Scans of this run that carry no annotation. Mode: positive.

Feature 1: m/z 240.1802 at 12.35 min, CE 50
57.8414[830]
99.8468[829]
233.5766[1000]

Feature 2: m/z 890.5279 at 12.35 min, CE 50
426.7226[1000]

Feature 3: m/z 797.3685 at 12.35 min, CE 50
546.7543[1000]

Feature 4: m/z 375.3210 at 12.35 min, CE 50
52.7334[1000]
100.7134[1000]

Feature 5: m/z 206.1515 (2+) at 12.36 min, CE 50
58.0652[334]
70.0652[257]
84.0808[419]
206.1519[1000]
241.1559[117]

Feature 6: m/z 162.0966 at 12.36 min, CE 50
87.0742[148]
98.0619[121]
110.9591[85]
115.0880[1000]
162.0970[148]

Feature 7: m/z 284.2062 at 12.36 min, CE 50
132.4379[882]
250.6391[1000]

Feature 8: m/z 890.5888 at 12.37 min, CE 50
890.9530[804]
974.5738[695]
1004.2364[812]
3781.7920[771]
5781.4282[1000]

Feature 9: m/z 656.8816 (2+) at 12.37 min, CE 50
216.0814[791]
277.8354[812]
278.0307[766]
290.9220[821]
533.2681[833]
643.4509[831]
828.1457[931]
1021.8874[1000]
1022.8972[986]

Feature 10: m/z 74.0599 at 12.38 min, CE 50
46.0650[1000]
74.0599[50]

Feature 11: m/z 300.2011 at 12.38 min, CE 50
76.1290[822]
82.7878[766]
107.4890[1000]
196.9993[940]
208.3432[887]
213.3629[843]

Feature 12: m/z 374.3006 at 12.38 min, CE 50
95.8601[924]
285.3205[1000]

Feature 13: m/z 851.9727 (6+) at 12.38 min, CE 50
703.1852[775]
838.0096[718]
4515.2866[1000]

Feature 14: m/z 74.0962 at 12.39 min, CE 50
46.0650[106]
74.0963[1000]

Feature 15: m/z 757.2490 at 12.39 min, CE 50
81.9684[287]
84.0808[621]
86.0964[485]
110.0714[1000]
129.1023[376]
146.9351[324]
604.4354[323]

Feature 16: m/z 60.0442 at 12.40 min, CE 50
42.0338[19]
43.0178[374]
60.0443[1000]

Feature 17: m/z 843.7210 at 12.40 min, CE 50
91.3173[471]
110.0715[1000]
129.1019[478]
132.3277[392]
175.5190[405]
461.4665[456]

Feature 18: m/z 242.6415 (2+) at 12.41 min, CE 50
58.0650[611]
84.0806[1000]
88.0391[635]
134.0446[278]
153.6122[312]
185.1278[244]
240.1704[596]
242.6420[338]
306.2173[361]
351.2379[230]

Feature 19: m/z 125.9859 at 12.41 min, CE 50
42.5230[404]
50.6138[409]
92.9497[396]
97.4976[480]
108.0445[1000]

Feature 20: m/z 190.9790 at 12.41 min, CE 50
49.9751[629]
56.2042[656]
64.7411[690]
105.9627[1000]
164.3826[719]

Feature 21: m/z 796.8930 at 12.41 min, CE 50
712.5391[1000]

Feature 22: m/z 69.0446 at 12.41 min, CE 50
54.7168[112]
55.3044[114]
69.0446[1000]

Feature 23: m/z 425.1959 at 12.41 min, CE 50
241.2480[914]
339.3361[893]
370.6559[871]
423.2360[1000]

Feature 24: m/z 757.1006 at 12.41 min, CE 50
79.6179[676]
82.6669[594]
95.2141[729]
104.1523[650]
110.0716[1000]

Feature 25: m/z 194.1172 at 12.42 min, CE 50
58.0651[271]
107.0493[217]
117.1146[85]
135.0439[1000]
194.1177[609]

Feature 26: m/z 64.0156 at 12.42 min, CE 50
41.7760[927]
47.1190[1000]

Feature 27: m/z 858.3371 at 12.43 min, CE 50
91.8887[928]
187.1511[1000]
333.1909[875]
370.0395[901]
418.0375[881]

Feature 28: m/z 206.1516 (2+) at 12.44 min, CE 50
58.0652[451]
58.3818[129]
70.0652[253]
84.0807[336]
89.5635[133]
206.1518[1000]
221.7177[132]
228.4314[139]
241.1556[193]
332.4582[151]

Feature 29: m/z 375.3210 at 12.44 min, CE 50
74.0869[937]
83.4283[966]
96.6984[873]
117.6555[1000]

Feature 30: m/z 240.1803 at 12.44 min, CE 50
53.8341[855]
58.5056[989]
77.2430[1000]
150.8656[876]
180.0480[971]
220.6074[892]

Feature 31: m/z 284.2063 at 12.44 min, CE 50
50.6438[1000]
58.0884[972]
69.7649[995]
139.1611[896]
251.9037[993]

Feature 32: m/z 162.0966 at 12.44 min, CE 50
89.9865[145]
111.0980[142]
115.0875[1000]
162.0963[211]

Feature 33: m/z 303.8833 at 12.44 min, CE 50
58.0650[378]
91.0540[1000]
212.2365[231]

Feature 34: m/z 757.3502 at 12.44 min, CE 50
84.0807[486]
86.0962[732]
110.0712[1000]
120.0814[427]
129.1021[517]
134.9102[400]
179.9512[406]
513.3560[530]

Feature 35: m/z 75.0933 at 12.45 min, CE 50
42.6079[361]
45.6068[378]
46.0650[1000]
47.0683[906]
50.3469[314]

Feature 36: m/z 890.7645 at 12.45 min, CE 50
877.4908[1000]

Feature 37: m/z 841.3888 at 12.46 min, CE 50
846.1605[810]
1088.8273[1000]

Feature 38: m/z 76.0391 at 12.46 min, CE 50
41.5639[801]
42.5421[734]
66.4096[742]
76.0392[1000]

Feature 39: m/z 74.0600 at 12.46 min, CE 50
46.0650[1000]
74.0600[55]

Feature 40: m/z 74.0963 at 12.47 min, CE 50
46.0651[106]
74.0964[1000]

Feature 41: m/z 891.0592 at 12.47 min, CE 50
807.9728[1000]

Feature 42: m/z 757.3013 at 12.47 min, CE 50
85.0748[894]
175.2082[835]
440.0695[1000]
460.2817[768]

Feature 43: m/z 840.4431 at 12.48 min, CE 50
100.9007[714]
103.0935[646]
110.0715[1000]
180.1026[713]
266.2267[697]
734.4277[625]

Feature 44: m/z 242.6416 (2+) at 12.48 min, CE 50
58.0651[695]
67.0541[228]
84.0806[1000]
88.0391[713]
134.0449[244]
153.6124[312]
185.1286[257]
240.1704[555]
242.6416[375]
306.2177[366]

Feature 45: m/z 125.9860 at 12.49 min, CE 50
84.9599[1000]
108.0445[953]
111.1180[524]

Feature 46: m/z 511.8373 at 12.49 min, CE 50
115.1287[656]
228.4262[1000]

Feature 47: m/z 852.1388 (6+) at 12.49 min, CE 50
976.8274[897]
1612.7804[851]
2108.2136[855]
2606.3926[829]
2664.8623[907]
3175.5261[825]
3565.5005[852]
3650.7825[837]
3894.9470[1000]
4001.8142[906]

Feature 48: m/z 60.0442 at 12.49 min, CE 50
42.0337[27]
43.0178[398]
60.0443[1000]

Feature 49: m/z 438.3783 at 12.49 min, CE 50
89.0602[1000]
312.6050[831]

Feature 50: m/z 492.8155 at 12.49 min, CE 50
111.0163[829]
172.8576[783]
222.1590[876]
236.2996[884]
265.8281[887]
362.0871[855]
417.6739[1000]
469.7868[921]
471.4084[871]

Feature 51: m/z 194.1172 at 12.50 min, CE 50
58.0651[339]
100.0605[84]
107.0489[194]
135.0440[1000]
194.1178[579]

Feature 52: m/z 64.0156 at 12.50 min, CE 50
44.1026[823]
47.8352[1000]
53.5479[987]
57.4771[947]

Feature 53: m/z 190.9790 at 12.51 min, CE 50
65.1135[1000]
72.3514[757]
79.5030[773]
94.1079[779]
108.6935[828]
160.3940[889]
175.1949[840]

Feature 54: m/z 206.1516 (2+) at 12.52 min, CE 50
57.0658[167]
58.0652[372]
70.0655[288]
72.4026[176]
84.0810[569]
90.3756[148]
94.2190[229]
116.3223[171]
206.1516[1000]
238.8842[172]

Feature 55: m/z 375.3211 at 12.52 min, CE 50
50.7844[951]
98.2763[842]
205.6365[926]
334.3427[973]
335.4498[1000]

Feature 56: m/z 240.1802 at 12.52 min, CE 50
89.0599[743]
98.1097[729]
105.0586[745]
114.9816[765]
137.1793[931]
161.8392[826]
216.8412[747]
229.7450[941]
229.7827[1000]
232.2509[790]

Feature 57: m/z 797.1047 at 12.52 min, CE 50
407.5408[857]
413.0887[950]
484.7428[854]
539.5923[882]
549.8306[1000]
551.0917[874]
571.1849[995]
629.0452[957]
716.3489[818]
776.9001[859]

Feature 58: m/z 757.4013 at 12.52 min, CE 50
84.0805[351]
86.0961[423]
106.8864[305]
110.0712[1000]
154.1899[310]

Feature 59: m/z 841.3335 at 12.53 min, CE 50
2520.1924[866]
4471.5508[1000]

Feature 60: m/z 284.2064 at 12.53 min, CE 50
52.2133[895]
59.3268[878]
62.4179[905]
67.8371[1000]
69.2629[840]
94.8752[975]
115.4555[884]
129.2893[837]
134.1212[996]

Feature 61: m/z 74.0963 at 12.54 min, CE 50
46.0651[113]
74.0964[1000]

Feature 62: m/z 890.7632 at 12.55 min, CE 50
419.1027[1000]
549.4526[809]

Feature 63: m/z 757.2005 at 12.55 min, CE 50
84.0808[973]
86.0965[686]
110.0713[1000]
129.1034[590]
215.8367[551]
321.8888[634]
491.3956[514]

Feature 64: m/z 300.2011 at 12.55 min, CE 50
53.3675[729]
54.0989[1000]
62.3802[634]
68.9503[779]
89.0599[836]
152.1240[668]
158.6426[850]
166.3786[837]
198.6531[804]
241.4957[692]

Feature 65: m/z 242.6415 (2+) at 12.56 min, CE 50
58.0652[809]
67.0543[353]
84.0807[1000]
88.0391[626]
134.0450[429]
153.6126[304]
185.1280[305]
240.1696[700]
242.6420[502]
306.2179[390]

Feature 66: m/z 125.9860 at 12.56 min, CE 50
57.9397[367]
84.9600[506]
108.0447[1000]

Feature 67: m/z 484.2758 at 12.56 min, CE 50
58.0651[809]
84.0809[676]
347.7516[250]
484.2791[1000]

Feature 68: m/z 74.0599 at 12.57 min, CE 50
46.0650[1000]
74.0601[71]

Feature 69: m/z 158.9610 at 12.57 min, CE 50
46.8193[334]
72.0808[1000]
75.4817[331]

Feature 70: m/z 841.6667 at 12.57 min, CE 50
2800.9485[822]
3278.3157[800]
5055.2295[967]
5058.2002[1000]

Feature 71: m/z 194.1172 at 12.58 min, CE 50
58.0651[283]
107.0492[186]
135.0439[1000]
194.1177[549]

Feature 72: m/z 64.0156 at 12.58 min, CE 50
44.3236[1000]
44.4611[853]
45.3353[855]
47.4158[923]
48.0660[883]
49.6634[909]
52.1309[908]
56.0721[932]
58.1699[967]
58.9317[898]

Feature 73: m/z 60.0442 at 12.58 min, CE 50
42.0337[17]
43.0178[367]
60.0443[1000]

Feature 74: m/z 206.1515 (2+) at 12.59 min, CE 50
58.0653[335]
60.0807[199]
70.0649[213]
84.0807[390]
190.7374[168]
206.1512[1000]
219.5419[173]
241.1569[191]
258.2415[191]
275.2299[178]

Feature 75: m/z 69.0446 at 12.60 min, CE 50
51.6012[105]
69.0447[1000]

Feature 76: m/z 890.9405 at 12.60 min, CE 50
405.8616[805]
772.9153[841]
791.4303[892]
888.5903[1000]

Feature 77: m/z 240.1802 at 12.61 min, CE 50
53.1532[742]
53.2966[849]
58.8820[897]
59.3306[789]
72.5808[882]
121.8499[883]
153.0161[1000]

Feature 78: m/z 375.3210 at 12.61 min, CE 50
104.3320[937]
113.0451[1000]

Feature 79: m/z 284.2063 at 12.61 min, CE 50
56.5891[922]
61.0241[946]
62.2093[873]
64.4592[783]
127.3163[1000]
278.4515[1000]

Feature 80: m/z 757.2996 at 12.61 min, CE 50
109.0234[456]
110.0715[1000]
120.0805[651]
129.1023[522]
188.0964[511]
205.8477[560]
497.0298[512]
596.0294[449]

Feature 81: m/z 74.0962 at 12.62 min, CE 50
46.0650[106]
74.0964[1000]

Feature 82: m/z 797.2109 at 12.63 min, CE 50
725.4365[1000]

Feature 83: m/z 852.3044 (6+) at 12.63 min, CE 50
1070.6414[827]
1115.8586[1000]

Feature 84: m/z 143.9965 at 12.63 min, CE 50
57.0052[250]
64.0382[247]
72.0808[1000]

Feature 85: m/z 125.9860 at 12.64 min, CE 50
41.7774[375]
44.2267[388]
50.7273[366]
84.9597[906]
104.7453[394]
108.0448[1000]

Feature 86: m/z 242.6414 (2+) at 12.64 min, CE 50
58.0651[800]
70.4153[557]
71.0687[590]
84.0806[1000]
85.5009[580]
88.0391[960]
97.4487[670]
110.6133[539]

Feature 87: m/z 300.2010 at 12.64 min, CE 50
142.8220[893]
215.1571[947]
227.9158[1000]
234.2803[991]

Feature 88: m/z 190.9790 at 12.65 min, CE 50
105.9632[931]
110.8543[967]
139.6028[1000]

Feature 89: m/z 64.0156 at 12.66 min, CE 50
41.3620[982]
42.6644[985]
54.5055[1000]

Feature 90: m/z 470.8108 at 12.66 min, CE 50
58.4605[844]
104.4311[1000]
203.6270[870]
428.9858[962]

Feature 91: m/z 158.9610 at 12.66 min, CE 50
50.3190[555]
51.1731[649]
60.4216[603]
70.1973[527]
72.0810[1000]
72.5810[599]
92.8073[685]
94.6861[762]
123.7247[631]

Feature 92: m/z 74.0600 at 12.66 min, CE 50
46.0650[1000]

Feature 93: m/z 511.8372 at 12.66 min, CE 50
59.2713[909]
80.5447[1000]
146.7908[822]
189.8990[901]
369.8459[954]
393.1300[870]

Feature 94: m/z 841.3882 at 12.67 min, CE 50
562.5731[720]
767.4410[1000]

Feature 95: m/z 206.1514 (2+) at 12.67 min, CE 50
54.6170[206]
58.0652[357]
65.1883[185]
65.7003[220]
81.1278[176]
84.0809[247]
128.9747[199]
206.1518[1000]
215.4084[215]
299.0501[193]

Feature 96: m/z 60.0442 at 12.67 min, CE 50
42.0337[29]
43.0178[368]
60.0443[1000]

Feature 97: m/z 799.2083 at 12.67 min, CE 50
84.0810[518]
86.0961[596]
110.0714[1000]
119.0222[390]
499.2040[453]
605.3232[552]

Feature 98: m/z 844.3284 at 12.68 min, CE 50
91.9170[262]
110.0716[1000]
120.0812[267]
420.0323[269]

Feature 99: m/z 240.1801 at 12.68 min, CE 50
64.6623[838]
97.5974[972]
163.8530[878]
224.1917[1000]

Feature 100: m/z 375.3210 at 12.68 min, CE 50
67.1858[1000]
85.2889[869]
88.2116[934]
94.6353[776]
120.0339[811]
274.8084[786]
353.9671[871]

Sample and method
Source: Homo sapiens (uninfected)
Instrument: Thermo Orbitrap Exploris 240
Health: uninfected
Treatment: vehicle (DMSO)
Material: red blood cells
Time: 8 h
Sample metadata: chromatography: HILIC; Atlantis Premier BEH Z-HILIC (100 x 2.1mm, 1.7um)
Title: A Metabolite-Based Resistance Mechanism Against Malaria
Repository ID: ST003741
